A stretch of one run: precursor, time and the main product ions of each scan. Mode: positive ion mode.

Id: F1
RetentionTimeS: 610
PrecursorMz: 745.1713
mass_to_charge: [409.263, 438.283, 505.332, 699.484, 726.725, 726.972, 741.479, 741.824, 742.159, 742.498, 743.404, 743.472, 743.538, 745.173]
RelativeIntensity: [2, 2, 2, 2, 2, 2, 3, 2, 2, 2, 2, 5, 2, 100]

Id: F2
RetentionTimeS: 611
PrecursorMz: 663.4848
mass_to_charge: [334.231, 421.262, 422.265, 576.451, 577.455, 645.477, 646.161, 660.417, 660.454, 660.665, 660.920, 661.167, 661.464, 663.483]
RelativeIntensity: [3, 10, 3, 9, 4, 3, 2, 4, 3, 3, 3, 2, 6, 100]

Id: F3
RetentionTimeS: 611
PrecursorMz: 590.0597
mass_to_charge: [142.937, 164.920, 305.170, 409.266, 447.280, 457.320, 511.267, 563.362, 587.415, 587.541, 587.882, 588.409, 588.542, 590.060]
RelativeIntensity: [9, 1, 1, 1, 1, 1, 1, 1, 3, 4, 1, 2, 2, 100]

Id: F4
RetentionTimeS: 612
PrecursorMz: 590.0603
mass_to_charge: [142.936, 305.169, 447.289, 505.331, 563.371, 587.375, 587.426, 587.498, 587.544, 587.625, 588.131, 588.416, 588.547, 590.060]
RelativeIntensity: [5, 1, 1, 1, 1, 1, 2, 1, 2, 1, 1, 2, 2, 100]

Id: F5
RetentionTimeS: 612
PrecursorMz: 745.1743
mass_to_charge: [117.089, 409.265, 438.285, 467.306, 496.325, 525.348, 726.469, 726.716, 726.968, 741.483, 743.394, 743.477, 743.541, 745.172]
RelativeIntensity: [2, 2, 2, 2, 2, 2, 2, 2, 2, 2, 2, 4, 3, 100]

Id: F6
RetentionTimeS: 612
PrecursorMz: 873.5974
mass_to_charge: [117.090, 175.131, 186.122, 389.245, 447.290, 505.333, 563.372, 621.410, 679.458, 737.495, 738.494, 795.534, 853.556, 873.596]
RelativeIntensity: [1, 1, 1, 1, 1, 1, 1, 1, 1, 1, 2, 1, 1, 100]

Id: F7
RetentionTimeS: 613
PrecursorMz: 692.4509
mass_to_charge: [339.263, 414.295, 625.413, 626.415, 627.430, 668.108, 668.446, 668.779, 689.488, 689.939, 690.195, 690.447, 690.697, 692.451]
RelativeIntensity: [6, 8, 18, 6, 14, 8, 7, 10, 18, 13, 18, 15, 11, 100]

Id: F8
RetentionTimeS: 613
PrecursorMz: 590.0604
mass_to_charge: [142.937, 331.202, 380.240, 389.247, 438.285, 447.289, 505.330, 563.362, 587.371, 587.415, 587.543, 588.425, 588.545, 590.060]
RelativeIntensity: [3, 1, 1, 1, 1, 1, 1, 1, 1, 1, 1, 1, 1, 100]

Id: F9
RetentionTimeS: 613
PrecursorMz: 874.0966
mass_to_charge: [117.090, 175.133, 186.121, 389.248, 447.291, 505.330, 563.373, 621.406, 679.452, 737.497, 853.565, 872.216, 872.587, 874.097]
RelativeIntensity: [1, 1, 1, 1, 1, 1, 1, 1, 1, 1, 1, 1, 9, 100]

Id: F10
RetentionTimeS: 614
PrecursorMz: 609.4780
mass_to_charge: [142.935, 311.231, 321.236, 322.239, 323.251, 326.216, 590.062, 590.396, 590.727, 606.451, 607.472, 607.555, 607.905, 609.479]
RelativeIntensity: [2, 3, 40, 8, 6, 2, 11, 7, 5, 15, 10, 2, 6, 100]

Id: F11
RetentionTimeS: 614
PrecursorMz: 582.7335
mass_to_charge: [117.090, 142.936, 164.919, 175.130, 313.194, 331.205, 380.242, 389.249, 409.265, 438.283, 447.290, 467.298, 467.810, 505.330]
RelativeIntensity: [15, 25, 100, 12, 16, 12, 16, 19, 21, 16, 24, 13, 12, 15]

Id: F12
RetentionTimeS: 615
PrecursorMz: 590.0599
mass_to_charge: [142.936, 389.246, 447.289, 467.304, 505.321, 563.370, 587.415, 587.472, 587.541, 590.060]
RelativeIntensity: [2, 1, 1, 1, 1, 1, 1, 1, 1, 100]

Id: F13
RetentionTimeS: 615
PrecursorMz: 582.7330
mass_to_charge: [142.936, 164.918, 175.130, 313.196, 380.241, 389.245, 409.264, 438.282, 447.290, 496.326, 505.333, 579.447, 580.048, 580.380]
RelativeIntensity: [44, 100, 14, 14, 25, 29, 21, 32, 46, 19, 20, 17, 15, 16]

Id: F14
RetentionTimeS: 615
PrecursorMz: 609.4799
mass_to_charge: [142.937, 321.236, 322.238, 589.392, 589.722, 590.061, 590.389, 590.729, 591.061, 606.451, 607.375, 607.451, 607.904, 609.479]
RelativeIntensity: [3, 29, 9, 1, 1, 14, 6, 5, 3, 13, 3, 10, 5, 100]

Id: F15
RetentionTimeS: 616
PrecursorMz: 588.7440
mass_to_charge: [142.937, 313.194, 315.157, 331.204, 351.227, 389.246, 438.281, 447.291, 467.305, 505.328, 563.373, 585.412, 585.448, 586.511]
RelativeIntensity: [77, 43, 46, 69, 44, 89, 43, 100, 77, 95, 67, 52, 86, 62]

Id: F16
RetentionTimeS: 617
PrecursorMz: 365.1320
mass_to_charge: [90.977, 105.030, 158.962, 163.073, 226.948, 243.101, 365.132]
RelativeIntensity: [18, 4, 12, 5, 6, 6, 100]

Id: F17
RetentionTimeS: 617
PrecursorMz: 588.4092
mass_to_charge: [117.089, 142.937, 305.169, 313.197, 371.237, 380.246, 389.248, 409.769, 438.283, 447.290, 505.330, 563.366, 585.404, 585.452]
RelativeIntensity: [42, 42, 58, 43, 48, 42, 100, 56, 43, 79, 74, 69, 57, 53]

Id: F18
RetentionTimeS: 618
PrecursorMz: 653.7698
mass_to_charge: [133.080, 145.057, 308.260, 337.101, 338.110, 447.288, 635.167, 650.452, 650.489, 651.445, 651.501, 651.700, 651.943, 653.770]
RelativeIntensity: [4, 4, 7, 10, 3, 4, 4, 4, 4, 11, 9, 14, 10, 100]

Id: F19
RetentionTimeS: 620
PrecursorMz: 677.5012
mass_to_charge: [128.031, 337.104, 365.131, 435.277, 590.473, 591.479, 659.491, 674.492, 674.928, 675.179, 675.435, 675.480, 675.675, 677.501]
RelativeIntensity: [3, 3, 6, 12, 9, 4, 3, 3, 7, 5, 8, 8, 4, 100]

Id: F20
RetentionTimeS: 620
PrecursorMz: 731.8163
mass_to_charge: [108.085, 117.090, 389.243, 438.285, 447.286, 496.325, 728.205, 728.467, 729.465, 729.525, 729.710, 729.957, 730.213, 731.818]
RelativeIntensity: [4, 9, 5, 4, 6, 5, 4, 7, 13, 9, 18, 12, 7, 100]

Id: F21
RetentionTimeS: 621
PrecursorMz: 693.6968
mass_to_charge: [341.276, 414.294, 419.250, 625.415, 626.418, 627.425, 628.428, 690.451, 690.929, 691.450, 691.491, 691.778, 692.119, 693.697]
RelativeIntensity: [7, 14, 18, 31, 12, 45, 14, 8, 10, 15, 17, 12, 19, 100]

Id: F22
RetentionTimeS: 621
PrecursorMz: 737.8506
mass_to_charge: [380.243, 389.250, 409.266, 438.285, 447.290, 467.306, 467.801, 496.326, 496.832, 525.347, 734.526, 735.471, 735.530, 735.805]
RelativeIntensity: [43, 51, 93, 94, 51, 100, 48, 70, 48, 54, 71, 90, 59, 47]

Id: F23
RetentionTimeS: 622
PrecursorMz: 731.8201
mass_to_charge: [115.073, 117.091, 389.248, 447.286, 496.326, 505.329, 697.475, 728.491, 729.455, 729.519, 729.712, 729.960, 730.212, 731.819]
RelativeIntensity: [4, 4, 5, 4, 4, 4, 6, 4, 9, 10, 8, 17, 11, 100]

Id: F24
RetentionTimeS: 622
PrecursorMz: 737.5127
mass_to_charge: [175.131, 380.240, 409.263, 438.282, 438.787, 447.286, 467.304, 505.327, 525.352, 525.850, 554.366, 734.473, 734.518, 735.475]
RelativeIntensity: [63, 79, 100, 90, 61, 63, 84, 63, 75, 65, 64, 86, 64, 76]

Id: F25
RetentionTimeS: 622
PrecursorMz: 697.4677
mass_to_charge: [419.250, 420.251, 626.417, 627.427, 628.437, 669.473, 682.945, 693.697, 693.945, 694.202, 694.454, 695.437, 695.524, 697.471]
RelativeIntensity: [53, 12, 6, 21, 9, 14, 8, 14, 34, 23, 17, 8, 6, 100]

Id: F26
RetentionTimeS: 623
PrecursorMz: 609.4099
mass_to_charge: [104.991, 142.938, 321.241, 325.205, 389.251, 447.295, 471.340, 472.341, 505.327, 605.449, 606.450, 607.471, 607.908, 609.409]
RelativeIntensity: [2, 1, 2, 1, 2, 1, 11, 3, 1, 1, 8, 7, 2, 100]

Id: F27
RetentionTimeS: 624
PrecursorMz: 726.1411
mass_to_charge: [447.283, 702.133, 702.461, 702.796, 722.478, 722.550, 722.716, 723.217, 723.495, 723.568, 724.199, 724.494, 724.570, 726.142]
RelativeIntensity: [5, 11, 11, 5, 5, 6, 6, 5, 15, 41, 9, 19, 23, 100]

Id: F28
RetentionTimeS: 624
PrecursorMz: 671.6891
mass_to_charge: [166.093, 355.268, 471.341, 564.345, 589.311, 668.109, 668.186, 668.451, 669.108, 669.415, 669.469, 669.522, 669.927, 671.684]
RelativeIntensity: [5, 5, 21, 5, 5, 7, 9, 12, 5, 8, 23, 21, 9, 100]

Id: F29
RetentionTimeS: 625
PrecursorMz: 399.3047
mass_to_charge: [135.115, 144.137, 396.421, 396.450, 397.323, 397.416, 399.305]
RelativeIntensity: [4, 2, 4, 4, 3, 3, 100]

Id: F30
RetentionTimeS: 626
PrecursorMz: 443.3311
mass_to_charge: [179.067, 315.093, 389.165, 441.311, 443.331]
RelativeIntensity: [3, 3, 6, 4, 100]

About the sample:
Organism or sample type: Homo sapiens
MS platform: impact
Run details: extract: methanol-water (1:1); method: C18 reverse phase, positive ESI, Bruker Maxis Impact; material: feces; clinical group: type 1 diabetes
Data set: SEED Grants - - Fecal
MassIVE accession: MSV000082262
